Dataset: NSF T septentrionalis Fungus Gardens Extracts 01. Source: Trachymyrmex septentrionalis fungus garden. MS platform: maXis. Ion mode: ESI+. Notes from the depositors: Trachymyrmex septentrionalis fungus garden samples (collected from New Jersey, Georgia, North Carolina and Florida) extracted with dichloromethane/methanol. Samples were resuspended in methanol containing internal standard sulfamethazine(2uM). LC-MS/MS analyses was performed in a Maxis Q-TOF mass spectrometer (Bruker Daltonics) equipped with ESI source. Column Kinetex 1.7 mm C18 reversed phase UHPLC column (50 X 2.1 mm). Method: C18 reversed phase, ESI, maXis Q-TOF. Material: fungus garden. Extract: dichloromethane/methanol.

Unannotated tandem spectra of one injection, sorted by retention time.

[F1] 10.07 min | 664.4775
(278.1377,7)
(316.1881,6)
(324.1403,5)
(336.2151,7)
(440.2248,11)
(492.3291,15)
(493.3443,4)
(508.3618,6)
(551.3226,5)
(552.3538,75)
(553.3550,20)
(604.4629,7)
(662.4933,11)
(664.4766,100)

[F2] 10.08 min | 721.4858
(205.1179,6)
(221.0772,14)
(267.0835,10)
(268.0870,8)
(285.0941,20)
(341.1651,9)
(363.2663,7)
(420.2669,8)
(420.2896,7)
(609.3624,10)
(661.4606,17)
(662.4662,10)
(719.4754,59)
(721.4826,100)

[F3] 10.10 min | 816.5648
(224.0992,6)
(237.1144,8)
(265.1085,6)
(283.1161,54)
(296.1573,7)
(325.1208,7)
(334.1747,9)
(362.1648,6)
(381.1801,6)
(756.5295,14)
(756.5853,7)
(814.5436,23)
(815.0538,11)
(816.5612,100)

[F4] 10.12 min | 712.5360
(238.0729,37)
(249.0748,25)
(265.0695,88)
(267.0862,50)
(285.0934,29)
(294.1338,27)
(312.1460,27)
(368.2084,98)
(424.2649,100)
(425.2727,47)
(442.2780,33)
(470.3435,29)
(480.3341,49)
(710.5930,28)

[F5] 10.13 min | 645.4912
(177.0900,100)
(178.0935,23)
(193.1219,42)
(245.1194,20)
(265.1765,49)
(286.1439,18)
(309.2053,66)
(310.2068,23)
(332.2229,20)
(337.2307,80)
(338.2361,27)
(378.2255,54)
(397.2930,16)
(469.3475,49)

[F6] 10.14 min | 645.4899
(177.0889,100)
(178.0863,26)
(193.1201,48)
(265.1761,47)
(286.1449,44)
(309.2068,44)
(322.1685,20)
(332.2190,17)
(337.2328,62)
(338.2366,22)
(378.2251,54)
(379.2307,21)
(469.3481,28)
(497.3871,15)

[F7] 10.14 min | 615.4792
(177.0883,100)
(178.0911,17)
(193.1213,82)
(194.1223,9)
(197.0809,7)
(223.0612,9)
(309.2043,43)
(310.2000,7)
(325.2367,8)
(337.2335,71)
(353.2663,8)
(469.3460,27)
(470.3543,16)
(497.3821,7)

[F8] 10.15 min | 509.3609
(202.1347,10)
(258.8604,4)
(285.1082,5)
(310.3105,5)
(324.2087,4)
(397.2350,38)
(397.3690,3)
(397.8004,6)
(398.2342,17)
(415.8049,4)
(418.3530,5)
(466.3729,5)
(478.3781,5)
(509.3607,100)

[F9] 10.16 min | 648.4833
(177.0887,48)
(193.1200,51)
(245.1161,20)
(265.1811,20)
(276.1596,20)
(286.1431,100)
(287.1451,23)
(304.1539,46)
(309.2022,35)
(322.1630,38)
(360.2162,20)
(378.2249,99)
(379.2299,27)
(406.2195,38)

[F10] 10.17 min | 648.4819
(177.0878,19)
(190.1251,22)
(245.1150,17)
(286.1429,85)
(287.1472,19)
(304.1547,44)
(322.1635,43)
(350.1601,22)
(360.2174,18)
(378.2279,100)
(379.2351,17)
(406.2213,38)
(490.3488,13)
(648.4817,14)

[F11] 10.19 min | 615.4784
(177.0909,100)
(183.1223,15)
(193.1193,82)
(195.0665,62)
(197.0883,17)
(198.0872,19)
(221.1100,15)
(223.0545,46)
(241.0730,62)
(309.1968,19)
(325.2332,21)
(337.2372,34)
(469.3515,17)
(613.4800,19)

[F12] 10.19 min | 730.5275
(195.0989,18)
(209.0827,6)
(237.0769,9)
(239.0899,29)
(255.0845,6)
(257.1002,14)
(279.0824,8)
(281.1010,7)
(290.1347,5)
(618.3967,10)
(621.3624,6)
(727.9644,7)
(728.5045,22)
(730.5231,100)

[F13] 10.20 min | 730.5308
(193.1078,4)
(195.1046,11)
(221.0789,7)
(237.0775,9)
(239.0945,22)
(241.0679,5)
(257.1033,9)
(281.1003,10)
(291.1451,7)
(340.2107,4)
(452.3353,4)
(618.4003,9)
(728.5153,8)
(730.5229,100)

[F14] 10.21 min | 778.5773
(237.0519,1)
(270.2562,1)
(275.1368,1)
(355.0700,2)
(356.0715,1)
(371.1208,1)
(490.3802,1)
(496.3230,1)
(603.3857,1)
(715.5029,1)
(774.5128,1)
(775.5328,6)
(776.5366,4)
(778.5794,100)

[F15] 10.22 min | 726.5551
(228.0852,77)
(239.0878,31)
(244.1313,48)
(246.1501,59)
(290.1365,81)
(318.1326,62)
(336.1461,94)
(340.2101,40)
(452.3333,45)
(470.3461,32)
(554.4033,100)
(555.4034,36)
(618.3939,37)
(666.5231,48)

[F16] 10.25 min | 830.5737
(217.1039,4)
(306.1670,3)
(334.1668,4)
(335.1718,8)
(352.1729,4)
(415.2243,3)
(483.3976,3)
(650.5691,6)
(658.4251,3)
(718.4564,4)
(770.5659,10)
(771.5482,4)
(828.5643,11)
(830.5736,100)

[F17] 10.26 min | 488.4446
(192.1889,10)
(193.1246,6)
(197.1384,7)
(246.1435,6)
(318.7868,15)
(336.8055,9)
(368.3856,23)
(369.3923,7)
(394.3989,21)
(408.7883,9)
(426.8050,9)
(434.2802,7)
(486.4460,6)
(488.4437,100)

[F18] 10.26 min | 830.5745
(215.1049,2)
(295.1209,3)
(304.1532,2)
(334.1664,11)
(335.1656,9)
(336.1729,3)
(348.2155,3)
(349.2342,3)
(650.5712,2)
(658.4306,3)
(719.4512,3)
(770.5505,7)
(828.5569,12)
(830.5750,100)

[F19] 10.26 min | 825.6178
(290.1828,6)
(314.1301,5)
(332.1487,21)
(334.1665,100)
(335.1665,25)
(350.1592,13)
(352.1759,37)
(353.1808,11)
(370.1849,5)
(400.2480,5)
(562.4324,5)
(762.5200,8)
(821.5333,5)
(823.5590,11)

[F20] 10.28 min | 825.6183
(260.1717,4)
(270.1428,4)
(288.1606,6)
(290.1734,4)
(306.1709,11)
(332.1476,17)
(334.1646,100)
(335.1678,19)
(350.1558,7)
(352.1756,25)
(360.1491,4)
(718.4421,4)
(768.5308,4)
(821.5356,5)

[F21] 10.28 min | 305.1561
(188.1403,9)
(192.1459,16)
(201.0863,10)
(220.8908,18)
(235.1202,4)
(235.2947,6)
(246.1216,13)
(305.1569,100)

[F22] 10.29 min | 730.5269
(193.0861,7)
(237.0768,22)
(239.0914,73)
(240.0959,11)
(257.0996,22)
(258.1086,7)
(294.1307,21)
(295.1360,20)
(312.1419,10)
(391.2779,13)
(477.3166,26)
(478.3187,8)
(728.5093,22)
(730.5170,100)

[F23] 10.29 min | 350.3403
(214.1312,4)
(270.2767,8)
(278.2800,5)
(322.3441,100)
(323.3504,17)
(333.3233,3)
(348.3295,9)
(350.3387,27)

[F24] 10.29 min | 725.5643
(219.0646,8)
(228.0893,8)
(237.0755,8)
(239.0832,10)
(244.1336,8)
(246.1438,11)
(248.1271,28)
(250.1423,9)
(290.1403,24)
(294.1322,100)
(295.1348,13)
(308.1459,15)
(312.1418,16)
(666.5317,9)

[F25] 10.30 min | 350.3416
(215.0349,4)
(262.2607,4)
(278.1843,5)
(278.2777,9)
(279.2829,5)
(292.2984,17)
(305.1418,7)
(322.3472,100)
(323.3531,31)
(333.3454,5)
(350.3422,36)

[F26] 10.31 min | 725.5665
(220.1346,7)
(237.0757,9)
(244.1354,9)
(248.1270,29)
(250.1385,13)
(266.1406,11)
(276.1182,9)
(290.1408,13)
(294.1313,100)
(295.1350,18)
(308.1435,14)
(312.1422,15)
(554.4090,7)
(666.5270,7)

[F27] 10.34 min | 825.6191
(242.1546,5)
(260.1635,7)
(288.1599,20)
(295.1311,5)
(306.1683,25)
(307.1774,5)
(316.1535,17)
(332.1491,17)
(334.1653,100)
(335.1697,17)
(350.1624,6)
(352.1766,70)
(353.1760,23)
(474.3042,4)

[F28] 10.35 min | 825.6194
(242.1539,5)
(272.1660,7)
(288.1601,14)
(306.1696,22)
(316.1532,12)
(332.1523,8)
(333.1523,5)
(334.1639,100)
(335.1664,23)
(352.1759,62)
(353.1776,14)
(464.2964,6)
(529.3811,6)
(569.4313,6)

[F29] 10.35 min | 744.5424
(213.0811,6)
(251.0924,20)
(253.1061,7)
(269.1036,6)
(308.1531,11)
(309.1524,9)
(600.4979,6)
(630.3965,6)
(666.5267,5)
(684.5167,14)
(685.5251,5)
(688.5141,6)
(742.5225,23)
(744.5403,100)

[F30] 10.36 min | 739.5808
(234.1508,7)
(244.1324,13)
(251.0874,6)
(260.1236,5)
(262.1440,14)
(272.1333,6)
(280.1534,10)
(288.1224,17)
(290.1379,13)
(291.1482,5)
(306.1301,18)
(307.1441,5)
(308.1497,100)
(309.1530,32)
